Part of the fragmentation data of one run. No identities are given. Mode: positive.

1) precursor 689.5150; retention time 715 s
m/z = 159.028 222.992 247.855 282.285 290.145 316.109 317.283 347.058 385.311 403.740 437.259 498.814 506.350 520.319 621.413 622.111 633.632 689.514
Relative = 7.6 6.8 9.2 7.4 7.1 6.9 7.1 9.5 7.2 7.2 9.4 7.2 7.1 7.3 9.2 8.2 7.3 100.0

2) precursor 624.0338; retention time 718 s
m/z = 393.970 475.993 477.988 540.005 558.016 622.029
Relative = 3.7 3.1 5.1 12.3 4.2 100.0

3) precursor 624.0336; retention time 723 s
m/z = 393.969 477.990 540.006 558.015 622.029
Relative = 4.2 4.5 13.2 5.1 100.0

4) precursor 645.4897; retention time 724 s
m/z = 125.058 171.009 177.999 183.030 242.994 262.256 282.283 313.267 333.256 337.976 344.844 347.158 383.736 387.836 468.287 512.703 590.438 645.489
Relative = 7.4 8.2 8.7 9.4 11.9 8.3 8.7 8.7 7.9 7.1 8.7 8.2 9.0 9.1 7.9 8.4 8.2 100.0

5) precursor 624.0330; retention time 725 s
m/z = 393.969 477.989 540.006 558.016 622.029
Relative = 3.3 5.8 10.1 3.9 100.0

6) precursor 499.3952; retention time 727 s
m/z = 155.089 169.989 172.087 198.248 218.932 249.121 261.802 267.266 282.951 294.976 335.237 360.223 387.753 412.009 432.823 450.791 497.439 499.393
Relative = 9.3 8.5 8.0 8.2 8.2 8.6 10.2 10.0 8.5 8.3 8.2 9.9 8.2 13.2 10.7 8.9 8.9 100.0

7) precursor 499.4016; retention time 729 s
m/z = 95.085 103.869 118.974 166.004 179.144 234.235 287.353 301.324 306.035 330.998 333.128 335.010 358.977 414.886 426.837 434.257 497.327 499.403
Relative = 11.4 10.8 10.1 11.2 9.7 10.3 10.1 14.2 9.9 11.0 10.3 9.9 11.0 10.4 9.7 9.9 14.2 100.0

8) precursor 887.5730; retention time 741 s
m/z = 107.086 109.100 133.105 201.164 203.181 267.272 269.233 283.024 339.298 341.309 342.317 361.270 605.557 627.540 627.654 628.545 629.553 630.557
Relative = 8.6 8.8 10.5 8.3 17.7 18.2 11.5 26.5 7.1 48.2 11.9 7.7 8.0 100.0 6.7 63.1 15.9 7.5

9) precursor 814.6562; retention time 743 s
m/z = 119.088 184.078 185.079 208.004 376.294 629.573 630.566 631.586 811.617 814.656
Relative = 3.7 100.0 6.2 11.3 3.6 19.5 8.8 6.1 6.9 5.3

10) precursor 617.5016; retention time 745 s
m/z = 121.033 202.037 225.989 274.943 322.249 337.244 339.269 393.989 413.999 416.000 456.004 469.198 476.015 477.002 478.010 540.030 558.048 617.499
Relative = 20.4 19.1 16.9 18.3 18.8 22.3 32.2 36.5 24.0 39.8 31.9 18.0 39.0 18.8 52.1 100.0 38.7 92.6

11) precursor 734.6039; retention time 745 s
m/z = 120.092 125.034 161.137 180.792 184.081 185.085 282.292 291.222 313.939 315.198 327.170 406.354 551.362 554.536 555.546 573.548 611.761 734.612
Relative = 5.4 5.2 5.3 5.6 100.0 11.4 11.2 5.2 5.2 4.7 5.0 5.1 5.8 9.4 8.7 6.8 4.9 5.9

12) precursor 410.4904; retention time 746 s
m/z = 96.086 137.067 149.030 154.049 163.015 165.121 171.027 184.084 193.105 194.999 198.039 208.120 214.262 224.060 239.046 359.263 366.393 410.489
Relative = 7.8 6.2 6.7 6.4 5.9 6.7 6.7 11.8 7.6 6.4 6.4 6.7 9.6 5.9 7.0 10.0 6.6 100.0

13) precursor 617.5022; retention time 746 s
m/z = 167.948 190.912 289.957 292.945 313.154 331.967 339.257 376.792 393.983 395.977 412.097 413.996 476.015 478.008 540.027 558.037 615.486 617.498
Relative = 9.6 9.9 12.8 10.7 10.1 12.8 15.3 9.3 19.1 10.1 10.9 23.8 17.9 26.5 100.0 52.8 11.4 18.9

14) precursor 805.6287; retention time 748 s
m/z = 67.927 117.095 152.075 173.133 184.079 185.082 242.985 275.978 520.399 549.219 564.430 565.739 591.839 627.861 702.570 729.060 802.506 805.631
Relative = 6.5 6.7 7.8 5.9 100.0 13.5 6.1 7.0 5.7 5.7 6.2 6.4 5.9 7.4 6.5 6.0 5.8 45.0

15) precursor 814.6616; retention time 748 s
m/z = 125.003 150.140 184.080 185.083 186.085 208.004 627.559 629.579 630.576 812.748 814.656
Relative = 6.2 3.1 100.0 9.2 6.5 7.1 6.6 20.3 10.0 3.2 3.3

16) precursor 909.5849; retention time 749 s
m/z = 95.090 199.002 217.010 283.031 284.033 285.035 305.994 341.319 556.634 627.561 628.560 629.564 630.588 649.544 650.550 652.563 907.696 909.577
Relative = 5.3 4.9 5.1 100.0 19.1 7.4 10.4 6.0 5.6 9.9 7.5 6.9 6.6 8.9 5.0 6.1 5.5 24.0

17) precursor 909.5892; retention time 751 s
m/z = 50.046 89.017 203.063 265.024 283.033 284.039 284.144 305.997 341.319 437.301 627.558 628.556 629.581 649.548 650.562 651.549 907.698 909.590
Relative = 6.3 8.2 7.8 10.5 100.0 8.9 6.9 19.9 12.0 6.3 8.7 7.9 8.0 11.7 7.4 10.1 11.1 31.0

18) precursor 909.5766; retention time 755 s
m/z = 184.078 283.028 283.286 284.032 287.002 305.992 341.320 342.324 623.333 627.555 628.551 629.575 649.536 649.672 650.547 907.561 907.702 909.581
Relative = 5.4 100.0 4.8 7.2 6.1 18.8 13.9 6.6 5.0 12.0 7.0 6.7 11.4 4.7 5.5 5.7 22.1 16.7

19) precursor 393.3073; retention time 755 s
m/z = 125.002 158.993 163.033 173.013 174.995 184.076 185.009 185.079 189.010 199.007 264.273 275.130 281.180 287.215 310.164 331.179 349.197 393.307
Relative = 16.7 15.2 11.0 16.4 15.3 50.4 13.5 26.6 27.4 11.4 58.2 11.0 17.9 10.4 12.3 11.4 13.5 100.0

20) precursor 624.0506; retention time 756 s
m/z = 393.981 476.006 478.002 540.021 558.031 622.046 624.048
Relative = 3.4 5.1 5.0 14.7 4.4 100.0 3.4

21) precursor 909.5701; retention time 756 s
m/z = 185.193 203.062 283.027 284.030 305.992 306.994 341.314 463.243 583.812 627.550 628.547 629.569 649.528 650.535 651.542 668.544 907.690 909.567
Relative = 5.9 5.8 100.0 15.0 20.2 6.6 19.7 5.9 5.3 8.2 8.0 10.6 14.4 8.9 14.8 8.0 23.1 27.3

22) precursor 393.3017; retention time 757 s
m/z = 116.972 125.003 145.020 147.011 153.027 166.039 169.056 174.993 184.076 185.009 185.074 189.010 264.271 281.179 306.114 345.314 349.240 393.302
Relative = 9.2 14.0 11.7 7.7 9.4 7.9 8.1 9.3 58.9 11.2 9.4 18.5 54.0 21.3 7.8 12.3 7.9 100.0

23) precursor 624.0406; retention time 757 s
m/z = 331.956 393.975 413.981 475.997 477.994 540.012 558.022 622.037 624.042
Relative = 3.5 4.5 4.0 3.7 6.6 15.0 5.5 100.0 3.8

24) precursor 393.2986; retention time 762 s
m/z = 88.041 124.999 137.098 149.022 158.992 167.040 173.010 184.074 185.003 185.077 264.268 265.272 281.171 282.174 287.194 338.188 340.351 393.298
Relative = 1.6 2.1 1.6 2.1 1.8 1.9 2.1 12.7 1.9 2.1 8.1 1.6 12.6 4.0 1.5 1.5 2.8 100.0

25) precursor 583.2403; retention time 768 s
m/z = 109.107 113.863 148.052 149.130 155.100 164.961 169.027 188.116 217.072 234.140 248.977 327.185 393.991 429.826 446.733 523.799 558.012 583.242
Relative = 4.5 5.6 4.3 4.6 4.6 4.2 4.4 4.4 4.5 4.4 4.2 5.1 5.8 4.3 4.8 5.2 8.4 100.0

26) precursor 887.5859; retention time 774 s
m/z = 109.103 133.103 147.117 203.186 215.185 267.277 269.231 283.024 284.003 284.031 341.312 342.314 395.318 603.547 605.564 627.546 628.556 629.562
Relative = 14.3 12.4 13.7 11.9 11.4 11.5 21.4 77.0 16.3 16.0 69.8 31.0 13.7 15.8 14.1 100.0 61.6 21.7

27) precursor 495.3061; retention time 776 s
m/z = 145.106 147.016 189.008 191.041 210.048 241.942 255.945 266.968 275.846 324.016 324.323 332.076 332.972 361.071 393.306 416.823 449.277 495.306
Relative = 9.2 8.8 9.2 10.3 8.8 10.0 8.8 13.7 8.8 10.1 9.6 9.2 11.4 10.6 10.6 12.1 10.9 100.0

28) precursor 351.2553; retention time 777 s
m/z = 95.092 128.106 148.088 172.100 172.118 175.955 175.997 180.982 184.075 195.874 217.887 230.150 263.237 282.822 284.301 305.243 349.188 349.317
Relative = 21.3 26.6 21.7 21.7 20.9 23.4 22.5 19.3 20.1 30.3 21.7 19.3 24.2 21.7 100.0 24.2 52.9 27.1

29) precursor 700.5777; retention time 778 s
m/z = 184.075 223.885 252.268 256.265 264.271 265.272 282.283 391.260 491.499 502.501 503.504 504.520 505.510 520.512 521.512 607.788 682.576 683.568
Relative = 10.1 3.9 12.2 8.1 100.0 23.9 16.6 4.1 5.0 3.9 5.0 4.5 5.7 33.1 4.2 3.9 9.7 9.6

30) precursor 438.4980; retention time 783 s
m/z = 130.156 163.151 169.023 176.970 184.071 184.886 214.247 217.049 242.276 253.103 255.033 265.269 266.280 270.017 305.770 305.913 313.159 438.498
Relative = 11.9 13.2 10.7 11.0 23.1 12.5 10.5 11.0 14.6 12.5 12.2 11.5 10.9 11.7 10.9 10.2 14.6 100.0

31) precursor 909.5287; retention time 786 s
m/z = 159.117 175.125 206.047 265.250 283.012 284.016 305.973 306.971 342.802 402.231 568.223 597.527 623.281 623.329 649.498 650.499 651.516 909.520
Relative = 6.8 6.6 7.8 7.3 100.0 13.9 27.8 16.6 6.7 7.1 6.6 6.6 6.5 6.5 18.8 6.5 7.6 7.2

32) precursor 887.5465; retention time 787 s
m/z = 110.069 135.117 203.179 267.267 283.011 283.989 284.024 341.297 342.299 343.303 361.272 395.306 451.363 602.513 627.519 628.526 629.526 885.514
Relative = 10.1 9.7 12.5 12.8 43.4 10.2 12.9 61.2 16.3 12.4 11.0 11.2 9.6 11.1 100.0 40.6 18.3 14.9

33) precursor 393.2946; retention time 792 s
m/z = 96.077 110.093 114.968 124.999 125.097 149.023 174.987 182.054 184.072 185.051 185.078 191.029 195.900 236.233 250.118 264.267 265.309 393.292
Relative = 8.5 8.1 8.4 14.5 7.8 15.6 8.2 14.5 100.0 8.9 24.2 8.4 8.6 11.8 8.0 54.1 8.9 31.2

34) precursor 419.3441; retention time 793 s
m/z = 89.951 108.042 137.127 149.021 150.021 153.979 162.906 167.029 183.064 195.125 199.029 235.293 285.205 292.784 337.145 386.363 417.374 419.344
Relative = 11.5 9.5 12.0 100.0 21.4 10.0 10.3 11.6 10.0 10.0 9.0 11.1 9.1 9.6 9.0 10.3 13.8 15.8

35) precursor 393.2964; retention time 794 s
m/z = 95.100 124.999 131.966 135.967 149.022 167.009 170.995 182.966 184.073 184.986 185.010 185.112 189.004 201.895 236.231 264.267 313.175 393.296
Relative = 12.9 36.1 11.8 11.6 18.8 11.8 17.1 11.6 100.0 18.6 11.6 13.7 15.2 12.9 14.6 65.8 12.4 64.6

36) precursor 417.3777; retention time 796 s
m/z = 125.098 145.107 149.026 150.035 153.062 155.009 161.071 163.014 167.108 175.076 189.116 212.004 265.080 291.287 371.244 377.208 379.160 417.380
Relative = 12.0 8.4 100.0 8.9 7.9 11.5 9.2 9.2 10.7 9.2 7.9 7.9 9.6 9.3 7.9 8.7 8.9 33.9

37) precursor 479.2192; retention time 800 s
m/z = 78.990 111.116 176.013 183.069 195.107 196.989 203.146 209.905 262.013 278.093 297.829 302.026 367.319 389.979 397.457 431.376 441.315 479.218
Relative = 10.3 10.9 12.1 12.1 12.1 11.3 10.7 14.5 10.5 10.9 11.7 11.1 11.5 12.1 11.7 11.3 10.1 100.0

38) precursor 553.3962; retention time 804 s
m/z = 171.118 185.117 263.196 264.279 275.169 276.179 293.998 313.184 314.185 315.183 394.342 482.784 507.395 550.634 551.370 551.435 551.632 553.399
Relative = 5.2 4.4 6.0 6.0 4.9 4.1 5.0 100.0 22.0 12.5 4.7 4.5 4.1 15.9 8.1 6.9 14.5 52.5

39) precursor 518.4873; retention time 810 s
m/z = 61.055 124.085 157.080 169.023 202.131 214.995 250.252 262.252 263.254 264.265 280.265 280.997 397.883 445.278 445.503 463.431 473.386 515.357
Relative = 14.0 15.5 14.0 15.7 15.5 13.5 18.4 100.0 40.1 43.5 30.4 15.2 14.2 14.0 15.0 14.5 13.8 14.5

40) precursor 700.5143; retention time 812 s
m/z = 133.100 151.109 154.084 184.073 189.161 263.235 279.266 311.268 337.269 338.274 364.252 365.264 531.306 533.356 558.471 698.015 698.478 698.987
Relative = 9.5 9.2 8.4 9.8 9.1 9.5 11.3 10.2 100.0 35.4 24.1 10.3 9.8 9.4 8.7 8.7 19.0 12.2

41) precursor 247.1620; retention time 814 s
m/z = 107.059 108.064 118.050 124.084 124.110 133.064 148.083 149.095 162.103 162.120 165.108 175.072 176.973 177.013 189.111 205.152 206.139 231.095
Relative = 9.8 9.1 8.3 100.0 8.5 11.1 51.7 7.2 9.8 7.4 15.7 8.2 8.3 11.4 7.8 9.5 8.9 9.4

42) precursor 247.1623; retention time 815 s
m/z = 107.060 121.939 122.075 123.056 124.084 125.090 131.950 140.993 148.030 148.085 149.079 165.110 166.107 176.990 211.878 217.150 230.130 231.153
Relative = 7.6 4.7 4.2 5.7 100.0 8.5 4.2 5.1 8.0 48.6 6.5 18.8 6.5 8.5 7.6 8.1 8.0 4.8

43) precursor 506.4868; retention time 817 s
m/z = 52.956 159.910 177.158 185.116 239.270 250.250 251.255 255.055 264.269 265.179 268.259 313.011 363.116 393.283 419.337 419.802 458.417 503.416
Relative = 10.2 9.6 9.4 10.3 9.7 100.0 21.6 10.3 26.5 8.9 25.5 8.9 10.2 10.0 8.8 11.3 8.3 9.1

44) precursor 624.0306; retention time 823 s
m/z = 393.969 415.971 475.992 477.988 540.005 558.016 622.028
Relative = 3.5 3.2 4.2 5.5 13.7 3.9 100.0

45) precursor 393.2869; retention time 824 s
m/z = 124.996 130.129 134.092 151.079 155.014 164.079 170.991 175.142 179.176 184.070 212.087 264.262 281.168 322.253 323.260 346.291 349.222 393.288
Relative = 40.7 23.2 55.4 21.8 25.0 25.0 23.2 22.5 28.6 34.6 22.1 29.6 45.7 41.1 25.7 22.9 27.5 100.0

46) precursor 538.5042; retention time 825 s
m/z = 252.262 264.262 265.265 282.271 283.272
Relative = 14.1 100.0 23.2 23.1 4.4

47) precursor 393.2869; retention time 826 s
m/z = 123.079 134.093 149.019 153.001 157.012 166.984 168.036 182.888 184.072 189.107 256.255 265.151 303.936 322.241 323.180 323.258 379.180 393.286
Relative = 13.6 28.7 25.4 13.6 16.5 14.7 13.6 15.8 31.6 13.4 13.8 13.8 14.7 14.9 14.3 19.4 13.6 100.0

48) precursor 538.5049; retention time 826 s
m/z = 252.261 256.259 264.261 265.264 282.270 283.274 520.494
Relative = 13.6 3.1 100.0 21.5 21.2 4.8 4.3

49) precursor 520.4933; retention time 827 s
m/z = 252.261 264.261 265.264 266.269 282.271 283.273
Relative = 20.0 100.0 22.5 3.4 18.5 3.5

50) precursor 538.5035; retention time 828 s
m/z = 252.261 264.261 265.264 282.270
Relative = 9.6 100.0 17.7 15.1

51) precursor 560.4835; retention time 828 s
m/z = 114.085 117.085 151.147 230.951 330.980 369.817 467.349 475.454 496.809 513.323 515.418 517.104 519.412 526.503 542.468 553.242 556.829 560.485
Relative = 2.9 2.9 3.0 2.8 2.4 3.0 3.2 2.6 3.0 2.1 2.6 2.8 2.0 2.0 3.2 2.5 2.2 100.0

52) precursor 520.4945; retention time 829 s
m/z = 252.261 264.261 265.264 266.269 282.270 283.273
Relative = 14.2 100.0 24.3 3.6 20.8 3.4

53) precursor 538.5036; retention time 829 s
m/z = 252.261 264.262 265.264 282.271
Relative = 10.5 100.0 17.7 15.0

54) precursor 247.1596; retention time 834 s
m/z = 124.084 124.105 125.089 133.095 148.084 149.083 161.068 162.091 165.107 165.132 184.885 188.115 189.106 190.119 196.857 229.058 231.141 247.163
Relative = 100.0 12.5 16.6 10.8 40.6 16.6 10.4 9.2 9.6 10.0 11.0 9.2 14.1 11.4 9.6 11.2 9.8 10.8

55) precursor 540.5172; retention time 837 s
m/z = 123.114 252.260 254.275 256.254 257.258 264.260 265.261 266.276 267.278 282.272 283.271 284.285 285.290 302.295 505.502 522.506 523.511 524.509
Relative = 8.8 7.2 14.4 81.5 13.7 89.6 26.9 62.6 6.9 21.3 8.6 100.0 23.6 31.0 6.3 99.2 36.1 13.9

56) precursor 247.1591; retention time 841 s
m/z = 110.105 124.081 125.080 131.084 137.100 139.116 148.082 148.112 155.080 161.062 163.092 165.107 165.136 185.106 187.083 191.062 196.118 245.162
Relative = 8.9 100.0 7.9 7.2 10.3 7.3 35.2 8.9 9.8 8.9 8.1 34.4 7.9 8.1 6.9 8.1 7.6 9.3

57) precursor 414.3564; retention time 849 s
m/z = 140.901 180.863 209.991 220.899 232.156 247.064 247.089 261.150 278.263 281.002 285.794 301.157 327.115 343.220 369.184 371.215 372.238 414.357
Relative = 10.7 8.7 7.9 8.1 8.7 7.0 9.4 7.6 8.7 7.2 7.4 10.1 7.9 8.6 7.7 7.9 7.7 100.0

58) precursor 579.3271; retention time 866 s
m/z = 134.061 148.981 162.006 214.072 230.994 236.225 263.151 281.088 314.188 327.215 354.221 371.129 371.275 508.251 531.348 540.916 577.372 579.324
Relative = 11.1 11.3 9.3 10.8 7.9 9.0 8.5 9.7 12.0 8.1 12.2 9.3 7.4 7.6 7.8 7.9 9.5 100.0

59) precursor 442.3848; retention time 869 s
m/z = 109.095 126.967 136.042 168.001 193.149 253.035 277.094 281.161 295.241 301.694 327.208 343.167 345.162 356.289 384.348 396.329 439.458 442.386
Relative = 6.1 6.6 6.3 6.4 6.8 7.3 8.3 6.3 7.8 7.2 6.0 6.7 6.3 8.0 5.8 8.1 7.7 100.0

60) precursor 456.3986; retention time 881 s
m/z = 146.995 162.046 246.182 283.290 285.100 303.131 316.817 343.207 410.837 413.239 413.332 420.076 435.832 448.707 452.052 454.278 454.324 456.400
Relative = 6.3 4.2 4.5 7.4 4.6 4.5 5.0 3.5 4.3 3.6 3.8 3.7 4.0 4.3 3.6 4.2 5.6 100.0

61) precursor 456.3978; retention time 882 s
m/z = 115.957 147.099 158.097 172.129 269.132 281.080 340.168 343.200 409.147 414.176 420.315 425.909 428.954 440.374 446.792 453.218 454.378 456.400
Relative = 5.8 8.2 5.3 5.1 6.1 7.4 5.9 5.9 5.3 5.6 6.3 7.4 7.1 5.8 7.1 5.6 5.7 100.0

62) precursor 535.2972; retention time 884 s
m/z = 157.006 170.085 191.095 200.057 287.042 298.905 327.216 337.251 405.892 437.409 467.280 490.322 491.282 516.209 532.311 533.297 533.329 535.297
Relative = 9.1 9.3 10.1 12.2 10.3 9.6 7.2 7.9 8.6 8.4 10.3 8.6 8.7 8.9 8.2 8.2 9.1 100.0

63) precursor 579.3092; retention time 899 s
m/z = 155.019 156.938 214.071 243.067 265.250 275.070 275.126 327.207 343.194 373.000 373.207 374.229 444.104 493.197 530.301 562.420 577.411 579.308
Relative = 7.6 8.9 9.4 7.2 8.4 8.4 8.2 17.9 7.9 8.1 9.2 10.7 8.9 9.0 7.9 7.6 8.9 100.0

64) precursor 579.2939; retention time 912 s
m/z = 175.014 251.040 305.182 329.207 332.189 343.193 373.216 377.137 391.987 396.083 411.157 441.214 453.171 496.285 540.928 550.335 577.354 579.292
Relative = 12.8 8.3 9.1 8.9 11.1 17.4 11.7 10.7 9.1 8.5 11.1 8.9 9.7 17.0 16.8 8.1 9.5 100.0

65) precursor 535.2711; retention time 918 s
m/z = 155.013 158.949 166.996 213.113 256.037 267.043 283.065 328.190 365.128 376.130 393.945 409.192 471.086 489.296 531.818 532.276 532.350 535.271
Relative = 6.8 9.7 8.5 10.3 7.1 10.8 6.8 9.7 8.6 7.7 8.0 8.3 7.3 7.0 6.7 7.3 7.4 100.0

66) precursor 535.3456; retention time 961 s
m/z = 63.029 162.058 232.027 233.113 234.088 255.070 260.053 321.039 333.179 355.275 377.203 409.198 416.071 486.363 492.670 532.502 533.379 535.353
Relative = 8.8 19.5 10.3 10.3 9.7 16.7 10.0 8.7 10.8 9.2 9.2 9.7 10.7 9.2 13.5 9.7 15.3 100.0

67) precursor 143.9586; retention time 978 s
m/z = 98.959 99.962 103.956 105.952 111.098 115.964 116.973 118.970 119.969 121.937 121.966 122.970 123.966 124.088 126.965 128.962 130.936 131.959
Relative = 8.2 11.6 39.2 10.3 15.4 7.6 22.1 8.9 10.9 6.9 100.0 9.4 16.0 9.4 6.0 23.0 5.4 20.9

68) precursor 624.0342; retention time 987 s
m/z = 393.971 455.985 477.989 540.005 558.018 622.029
Relative = 3.3 3.2 4.8 12.5 3.8 100.0

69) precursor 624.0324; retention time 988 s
m/z = 393.971 475.992 477.988 540.005 558.015 622.029
Relative = 4.0 3.0 5.9 11.9 4.3 100.0

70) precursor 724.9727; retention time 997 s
m/z = 129.100 141.102 152.058 216.875 226.159 230.884 274.891 469.229 582.012 629.366 637.944 639.650 690.581 691.141 701.962 703.959 704.961 711.950
Relative = 30.5 25.3 17.7 25.3 17.5 20.6 17.3 17.9 18.4 18.2 20.4 19.1 18.2 18.4 100.0 62.5 19.5 26.5

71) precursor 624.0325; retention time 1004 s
m/z = 477.988 540.005 558.014 622.029
Relative = 4.5 11.5 4.4 100.0

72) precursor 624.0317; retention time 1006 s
m/z = 475.992 477.988 540.005 558.015 622.029
Relative = 3.4 4.9 12.0 3.9 100.0

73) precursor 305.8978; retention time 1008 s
m/z = 127.863 128.872 162.875 163.887 172.861 173.868 180.888 188.875 189.874 190.871 191.880 200.869 202.872 208.882 226.893 246.862 254.886 264.873
Relative = 15.5 15.3 16.5 23.1 79.3 36.7 29.7 17.3 19.1 100.0 31.2 16.5 19.5 93.1 58.2 18.7 15.2 16.2

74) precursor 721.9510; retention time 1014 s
m/z = 119.988 230.884 246.861 264.873 312.071 373.890 497.997 514.252 518.027 582.013 605.398 607.312 623.026 647.769 701.962 702.963 703.959 711.951
Relative = 14.1 25.4 16.3 24.3 17.4 14.3 14.1 14.3 17.7 18.3 15.2 17.4 15.9 15.5 100.0 21.4 25.6 25.4

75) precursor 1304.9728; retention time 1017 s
m/z = 622.020 683.949 687.356 699.884 701.773 701.959 702.965 703.080 703.961 704.959 706.377 711.949 713.958 898.829 958.013 1119.945 1192.274 1304.967
Relative = 8.6 21.7 6.9 6.9 10.6 100.0 14.1 7.4 56.8 11.3 7.4 15.4 9.8 7.6 8.2 7.1 6.9 7.8

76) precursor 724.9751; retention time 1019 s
m/z = 314.887 318.789 381.178 485.720 524.117 582.015 602.024 602.628 648.336 681.959 683.949 685.943 701.956 702.109 703.960 711.829 711.952 713.952
Relative = 11.0 12.6 11.1 10.8 13.1 12.6 11.6 12.6 12.3 20.5 19.8 14.7 100.0 10.8 37.8 12.1 16.0 12.9

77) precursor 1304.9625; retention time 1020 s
m/z = 247.045 320.926 394.408 419.393 603.043 622.031 661.628 664.971 683.949 701.961 702.063 702.965 703.958 711.959 713.951 739.959 1080.277 1304.969
Relative = 5.5 6.5 6.3 7.0 5.5 6.5 5.9 6.1 14.1 100.0 7.1 14.7 24.9 10.5 9.7 5.8 5.4 15.0

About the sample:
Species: Homo sapiens
MS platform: maXis
Study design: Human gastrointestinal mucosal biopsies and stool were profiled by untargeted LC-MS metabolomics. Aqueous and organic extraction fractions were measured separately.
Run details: material: gastrointestinal mucosal biopsy or stool; method: aqueous extract, maXis
Title: Human dataset
Accession: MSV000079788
